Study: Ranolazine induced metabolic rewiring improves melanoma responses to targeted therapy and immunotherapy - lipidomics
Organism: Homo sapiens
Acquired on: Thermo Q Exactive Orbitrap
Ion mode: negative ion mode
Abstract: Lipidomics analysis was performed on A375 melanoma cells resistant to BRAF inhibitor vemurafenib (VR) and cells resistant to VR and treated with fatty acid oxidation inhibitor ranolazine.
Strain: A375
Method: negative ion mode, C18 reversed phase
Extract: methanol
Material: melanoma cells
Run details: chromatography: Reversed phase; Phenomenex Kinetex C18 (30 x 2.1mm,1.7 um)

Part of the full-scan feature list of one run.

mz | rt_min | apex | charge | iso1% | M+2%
223.0973 | 4.84 | 1.0e4 | - | - | -
774.5323 | 4.84 | 9.8e3 | - | - | -
433.2081 | 4.85 | 1.1e4 | - | - | -
246.9811 | 4.85 | 1.8e4 | - | - | -
810.5289 | 4.85 | 1.6e4 | - | - | -
367.9355 | 4.85 | 9.5e3 | - | - | -
1379.9911 | 4.86 | 1.4e4 | - | - | -
361.2600 | 4.86 | 2.5e4 | - | - | -
433.3178 | 4.86 | 1.9e4 | - | - | -
267.1603 | 4.86 | 9.3e3 | - | - | -
405.2860 | 4.87 | 2.7e4 | - | - | -
339.3270 | 4.87 | 9.0e3 | - | - | -
291.1453 | 4.89 | 7.5e3 | - | - | -
146.0448 | 4.90 | 7.9e3 | - | - | -
178.0867 | 4.91 | 7.1e3 | - | - | -
319.1401 | 4.91 | 7.1e3 | - | - | -
192.1024 | 4.91 | 6.3e3 | - | - | -
461.2397 | 4.91 | 8.8e3 | - | - | -
433.2079 | 4.91 | 7.2e3 | - | - | -
177.0549 | 4.92 | 7.7e3 | - | - | -
419.2651 | 4.93 | 8.1e3 | - | - | -
325.2387 | 4.93 | 7.6e3 | - | - | -
431.1925 | 4.93 | 6.6e3 | - | - | -
339.3270 | 4.95 | 7.0e3 | - | - | -
